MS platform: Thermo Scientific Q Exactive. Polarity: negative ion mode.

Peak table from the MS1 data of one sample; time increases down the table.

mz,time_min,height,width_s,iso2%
137.991,5.79,1.2e5,3,-
604.014,5.80,2.4e5,6,-
386.787,5.80,2.3e5,3,-
686.519,5.80,2.2e5,6,-
140.856,5.80,2.1e5,3,-
428.022,5.80,2.0e5,4,-
645.518,5.80,2.0e5,5,-
895.018,5.80,1.3e5,5,-
140.009,5.80,1.1e5,5,-
851.025,5.80,8.9e4,2,-
82.003,5.80,7.7e4,4,-
203.032,5.81,2.7e5,11,-
362.982,5.81,2.6e5,8,-
364.979,5.81,1.9e5,3,-
374.014,5.81,1.8e5,7,-
862.004,5.81,1.6e5,3,-
635.015,5.81,9.1e4,4,-
973.528,5.82,2.6e5,6,-
619.020,5.82,2.0e5,3,-
197.043,5.82,7.6e4,4,-
551.443,5.83,3.1e5,8,-
636.043,5.83,2.4e5,7,-
510.024,5.83,9.2e4,3,-
140.749,5.83,8.3e4,5,-
444.985,5.84,2.4e5,6,-
674.538,5.85,2.3e5,7,-
632.522,5.85,2.2e5,7,-
469.360,5.85,2.0e5,7,-
714.423,5.85,9.7e4,8,-
85.595,5.85,6.7e4,10,-
280.978,5.86,3.3e5,7,-
82.003,5.86,2.9e5,5,-
209.999,5.86,2.6e5,6,-
658.000,5.86,2.1e5,4,-
633.542,5.86,2.0e5,5,-
701.023,5.86,2.0e5,4,-
839.546,5.86,1.7e5,3,-
157.012,5.86,1.2e5,7,-
374.006,5.86,9.2e4,7,-
526.987,5.86,7.5e4,5,-
470.357,5.86,6.0e4,4,-
897.498,5.87,3.2e5,14,-
932.526,5.87,2.0e5,9,-
97.028,5.87,6.4e4,21,-
809.523,5.88,2.6e5,7,-
691.187,5.88,1.9e5,10,-
388.273,5.88,8.1e4,11,-
577.549,5.88,7.4e4,10,-
118.970,5.89,3.2e5,10,-
591.024,5.89,2.7e5,13,-
627.018,5.89,1.9e5,6,-
715.647,5.89,7.4e4,7,-
365.031,5.90,2.1e5,3,-
768.521,5.91,2.9e5,8,-
140.967,5.91,2.0e5,3,-
226.027,5.91,1.9e5,9,-
171.027,5.91,1.8e5,6,-
305.084,5.91,8.0e4,11,-
223.057,5.91,7.4e4,9,-
140.975,5.92,1.8e5,6,-
447.035,5.92,1.7e5,15,-
692.073,5.92,1.7e5,3,-
141.058,5.92,1.1e5,9,-
140.988,5.93,2.4e5,2,-
124.002,5.93,2.4e5,11,-
346.019,5.93,2.3e5,13,-
140.982,5.93,2.0e5,8,-
198.975,5.93,1.8e5,13,-
447.066,5.93,1.6e5,6,-
305.078,5.93,8.0e4,6,-
197.043,5.93,1.7e5,5,-
545.015,5.93,1.6e5,4,-
141.048,5.93,1.6e5,11,-
140.909,5.94,3.2e5,14,-
142.075,5.94,2.5e5,20,-
769.023,5.94,1.6e5,11,-
130.060,5.94,1.4e5,7,-
635.015,5.94,1.3e5,5,-
862.003,5.95,1.8e5,7,-
141.052,5.95,1.6e5,6,-
822.005,5.96,2.7e5,5,-
140.009,5.96,1.7e5,6,-
810.023,5.96,1.5e5,3,-
986.010,5.96,1.4e5,7,-
610.069,5.97,2.4e5,12,-
615.995,5.97,2.1e5,7,-
553.011,5.97,1.8e5,10,-
774.076,5.97,1.5e5,5,-
739.500,5.99,9.4e4,4,-
697.998,6.00,2.9e5,11,-
137.991,6.00,2.2e5,9,-
97.027,6.00,4.8e4,8,-
82.003,6.01,2.7e5,6,-
780.001,6.01,2.1e5,10,-
575.997,6.01,1.7e5,7,-
259.091,6.01,1.6e5,5,-
119.054,6.01,1.6e5,12,-
94.981,6.01,1.5e5,6,-
157.012,6.01,1.3e5,4,-
821.503,6.01,9.5e4,4,-
944.005,6.02,1.3e5,3,-
657.497,6.02,1.1e5,5,-
698.499,6.02,9.5e4,2,-
550.621,6.02,9.4e4,6,-
619.020,6.02,9.0e4,4,-
140.749,6.02,8.1e4,10,-
709.021,6.02,5.4e4,5,-
553.988,6.02,5.3e4,5,-
778.991,6.02,4.3e4,5,-
709.978,6.03,9.3e4,6,-
914.983,6.03,8.1e4,4,-
120.977,6.03,4.9e4,8,-
283.029,6.04,3.3e5,15,-
463.012,6.04,3.2e5,11,-
245.043,6.04,2.6e5,7,-
130.060,6.04,1.3e5,6,-
477.270,6.04,1.2e5,2,-
791.981,6.04,1.0e5,4,-
199.009,6.04,9.7e4,7,-
903.505,6.04,9.2e4,5,-
575.494,6.04,6.9e4,4,-
926.965,6.05,1.6e5,3,-
469.357,6.05,1.5e5,6,-
180.957,6.05,1.3e5,10,-
533.992,6.05,1.2e5,3,-
140.009,6.05,7.8e4,5,-
220.991,6.05,7.5e4,3,-
267.090,6.05,3.9e4,7,-
85.999,6.06,2.3e5,6,-
668.977,6.06,9.2e4,7,-
316.979,6.06,3.6e4,8,-
460.330,6.07,1.2e5,7,-
135.045,6.07,8.0e4,3,-
213.077,6.07,7.4e4,2,-
365.063,6.07,7.2e4,12,-
139.077,6.07,6.6e4,6,-
211.059,6.07,4.2e4,6,-
444.985,6.07,3.1e4,3,-
141.041,6.08,3.3e5,3,-
307.998,6.08,2.6e5,9,-
328.984,6.08,2.2e5,24,-
141.052,6.08,1.3e5,3,-
142.996,6.08,8.5e4,19,-
275.150,6.08,7.5e4,8,-
99.047,6.08,4.1e4,3,-
180.038,6.08,8.0e4,7,-
535.312,6.08,7.6e4,6,-
566.043,6.08,7.1e4,5,-
131.091,6.08,6.6e4,37,-
140.862,6.08,5.1e4,9,-
140.944,6.08,4.8e4,7,-
292.011,6.08,3.1e4,3,-
391.004,6.09,7.3e4,3,-
379.234,6.09,5.6e4,5,-
283.061,6.10,6.9e4,5,-
418.325,6.10,6.3e4,22,-
159.102,6.10,6.2e4,4,-
140.956,6.10,6.0e4,8,-
139.040,6.10,5.4e4,11,-
648.046,6.10,5.2e4,3,-
844.964,6.10,5.1e4,8,-
141.966,6.11,2.6e5,8,-
320.034,6.11,2.4e5,6,-
305.161,6.11,1.3e5,6,-
519.347,6.11,8.0e4,5,-
554.006,6.11,7.1e4,7,-
140.838,6.11,5.9e4,4,-
151.076,6.11,5.3e4,5,-
109.029,6.11,5.0e4,12,-
195.102,6.11,5.0e4,4,-
139.077,6.11,4.8e4,5,-
225.994,6.12,3.3e5,9,-
459.327,6.12,2.9e5,12,-
402.037,6.12,2.3e5,5,-
265.075,6.12,2.2e5,10,-
363.203,6.12,2.0e5,11,-
472.003,6.12,1.9e5,10,-
484.040,6.12,1.6e5,6,-
120.017,6.12,1.3e5,6,-
238.031,6.12,1.3e5,5,-
321.155,6.12,1.1e5,6,-
377.218,6.12,1.1e5,3,-
461.275,6.12,1.0e5,6,-
137.061,6.12,9.5e4,7,-
111.045,6.12,9.5e4,6,-
215.065,6.12,9.1e4,3,-
165.028,6.12,9.0e4,4,-
393.213,6.12,8.8e4,8,-
299.150,6.12,8.5e4,7,-
241.108,6.12,8.3e4,6,-
319.176,6.12,8.1e4,7,-
321.192,6.12,8.0e4,4,-
403.233,6.12,7.8e4,4,-
92.035,6.12,7.8e4,3,-
97.030,6.12,7.1e4,5,-
417.213,6.12,7.0e4,4,-
217.108,6.12,6.2e4,3,-
493.265,6.12,6.2e4,7,-
451.255,6.12,6.1e4,6,-
197.049,6.12,5.9e4,3,-
463.255,6.12,5.6e4,5,-
221.155,6.12,5.5e4,6,-
113.993,6.12,5.1e4,5,-
387.202,6.12,5.0e4,5,-
182.955,6.12,4.9e4,6,-
545.972,6.12,4.8e4,5,-
151.051,6.12,4.7e4,16,-
389.218,6.12,4.7e4,6,-
551.307,6.12,4.7e4,3,-
235.121,6.12,4.4e4,5,-
124.040,6.12,4.4e4,10,-
271.119,6.12,4.2e4,3,-
379.197,6.13,2.5e5,4,-
259.091,6.13,2.4e5,2,-
311.169,6.13,2.2e5,5,-
437.239,6.13,2.2e5,5,-
246.042,6.13,2.1e5,3,-
325.184,6.13,2.0e5,4,-
417.322,6.13,1.9e5,108,-
164.039,6.13,1.8e5,13,-
97.066,6.13,1.8e5,7,-
333.156,6.13,1.7e5,4,-
317.160,6.13,1.5e5,7,-
391.197,6.13,1.5e5,3,-
168.066,6.13,1.2e5,6,-
419.229,6.13,1.2e5,10,-
375.202,6.13,1.2e5,6,-
453.234,6.13,1.1e5,2,-
421.244,6.13,1.1e5,6,-
277.129,6.13,1.1e5,5,-
433.244,6.13,1.1e5,3,-
361.187,6.13,1.0e5,5,-
163.024,6.13,1.0e5,3,-
352.213,6.13,9.6e4,3,-
335.171,6.13,9.6e4,3,-
273.134,6.13,9.6e4,3,-
345.192,6.13,9.5e4,4,-
301.166,6.13,8.5e4,4,-
357.192,6.13,8.4e4,5,-
405.213,6.13,8.3e4,8,-
239.060,6.13,8.1e4,11,-
435.224,6.13,8.0e4,5,-
347.171,6.13,7.5e4,4,-
507.280,6.13,7.5e4,3,-
511.276,6.13,7.2e4,2,-
331.176,6.13,6.8e4,6,-
373.187,6.13,6.3e4,7,-
435.260,6.13,6.2e4,5,-
261.134,6.13,6.2e4,3,-
148.950,6.13,6.2e4,25,-
349.187,6.13,6.1e4,4,-
491.286,6.13,6.0e4,5,-
291.145,6.13,5.9e4,9,-
337.187,6.13,5.8e4,4,-
333.192,6.13,5.8e4,3,-
535.291,6.13,5.8e4,5,-
395.192,6.13,5.8e4,3,-
431.228,6.13,5.7e4,4,-
345.155,6.13,5.6e4,5,-
359.208,6.13,5.2e4,3,-
614.985,6.13,5.0e4,5,-
403.197,6.13,4.3e4,4,-
319.140,6.13,4.3e4,5,-
461.239,6.13,4.3e4,5,-
196.073,6.13,4.3e4,3,-
553.322,6.13,3.7e4,3,-
213.113,6.13,3.2e4,6,-
101.024,6.14,2.5e5,11,-
159.002,6.14,2.0e5,6,-
279.092,6.14,1.7e5,9,-
99.045,6.14,1.6e5,10,-
169.087,6.14,1.3e5,21,-
297.153,6.14,1.1e5,5,-
224.165,6.14,8.9e4,7,-
449.239,6.14,8.5e4,3,-
95.050,6.14,8.4e4,6,-
495.281,6.14,8.0e4,6,-
153.092,6.14,6.4e4,4,-
315.145,6.14,6.1e4,6,-
249.016,6.14,6.1e4,4,-
243.124,6.14,5.7e4,6,-
300.009,6.14,5.0e4,14,-
415.234,6.14,4.8e4,6,-
475.254,6.14,4.8e4,6,-
395.228,6.14,4.7e4,3,-
303.181,6.14,4.5e4,6,-
329.160,6.14,4.4e4,4,-
519.317,6.14,4.4e4,2,-
110.036,6.14,4.3e4,9,-
403.264,6.14,4.0e4,10,-
359.171,6.14,3.9e4,2,-
283.155,6.14,3.8e4,4,-
360.990,6.14,3.6e4,8,-
303.145,6.14,3.5e4,8,-
154.062,6.14,3.4e4,3,-
142.051,6.14,3.1e4,5,-
193.065,6.15,7.4e4,5,-
157.994,6.15,7.2e4,27,-
479.286,6.15,6.7e4,8,-
150.056,6.15,5.8e4,9,-
129.976,6.15,5.8e4,2,-
680.957,6.15,5.5e4,10,-
213.964,6.15,5.3e4,3,-
532.982,6.15,5.1e4,7,-
163.941,6.15,3.8e4,25,-
118.030,6.15,3.5e4,26,-
167.071,6.16,5.1e4,7,-
158.909,6.16,3.5e4,19,-
130.060,6.17,1.6e5,67,-
215.051,6.17,8.5e4,9,-
390.294,6.17,8.2e4,21,-
164.072,6.17,6.7e4,50,-
217.106,6.17,4.9e4,21,-
156.067,6.17,4.2e4,9,-
166.994,6.17,3.4e4,448,-
411.990,6.17,3.3e4,5,-
105.955,6.18,1.7e5,34,-
146.024,6.18,5.1e4,14,-
598.954,6.18,4.5e4,3,-
162.940,6.18,4.4e4,4,-
158.911,6.19,5.8e4,16,-
248.973,6.19,3.4e4,66,-
199.009,6.20,7.5e4,11,-
450.980,6.20,6.8e4,13,-
124.052,6.20,6.2e4,45,-
116.043,6.20,5.6e4,53,-
87.020,6.20,4.7e4,52,-
112.923,6.20,4.2e4,21,-
135.045,6.21,1.2e5,214,-
148.906,6.21,1.1e5,3,-
128.045,6.21,7.2e4,40,-
122.025,6.21,4.3e4,9,-
235.974,6.21,4.0e4,21,-
141.178,6.21,3.6e4,7,-
141.060,6.21,3.3e4,9,-
204.968,6.21,3.2e4,19,-
165.038,6.22,1.4e5,20,-
101.981,6.22,8.6e4,9,-
147.023,6.22,7.1e4,6,-
148.970,6.22,6.9e4,6,-
164.042,6.22,6.4e4,19,-
103.025,6.22,4.6e4,20,-
147.963,6.22,3.8e4,6,-
120.977,6.22,3.1e4,9,-
368.977,6.23,7.2e4,16,-
99.047,6.23,5.9e4,55,-
142.925,6.23,3.2e4,13,-
135.971,6.24,1.1e5,14,-
117.929,6.24,6.3e4,11,-
145.971,6.24,4.0e4,9,-
124.984,6.25,7.2e4,8,-
119.976,6.25,7.1e4,13,-
161.884,6.25,3.8e4,8,-
182.893,6.25,3.7e4,6,-
77.015,6.25,3.0e4,23,-
158.939,6.26,2.7e5,18,-
434.948,6.26,4.1e4,15,-
139.015,6.26,3.6e4,21,-
196.025,6.26,2.9e4,15,-
159.887,6.27,1.6e5,9,-
94.972,6.27,3.9e4,35,-
144.066,6.27,3.7e4,8,-
127.015,6.27,3.3e4,24,-
246.981,6.28,1.9e5,44,-
158.989,6.28,1.3e5,29,-
156.912,6.28,1.2e5,23,-
159.939,6.28,1.0e5,13,-
253.086,6.28,1.0e5,8,-
161.885,6.28,5.9e4,6,-
161.936,6.28,4.0e4,13,-
153.031,6.28,3.4e4,22,-
88.004,6.29,1.9e5,22,-
202.029,6.29,7.0e4,21,-
352.945,6.29,5.3e4,16,-
219.007,6.29,5.0e4,19,-
215.115,6.29,3.2e4,8,-
212.093,6.30,3.8e4,11,-
153.056,6.30,3.2e4,20,-
139.020,6.30,3.1e4,46,-
163.988,6.30,2.9e4,11,-
160.935,6.31,3.1e5,14,-
123.858,6.31,7.2e4,8,-
213.015,6.31,5.5e4,23,-
83.001,6.31,3.6e4,7,-
125.036,6.31,3.2e4,52,-
286.974,6.32,7.9e4,25,-
165.040,6.32,5.5e4,18,-
135.030,6.32,5.2e4,11,-
256.995,6.32,4.2e4,21,-
177.077,6.33,1.3e5,14,-
125.061,6.33,4.4e4,31,-
176.984,6.33,3.7e4,24,-
275.114,6.33,3.6e4,18,-
83.050,6.33,3.6e4,10,-
202.026,6.34,1.3e5,26,-
137.024,6.34,1.2e5,58,-
147.066,6.34,6.9e4,17,-
320.092,6.34,4.6e4,12,-
160.061,6.34,3.0e4,17,-
161.082,6.35,7.3e4,15,-
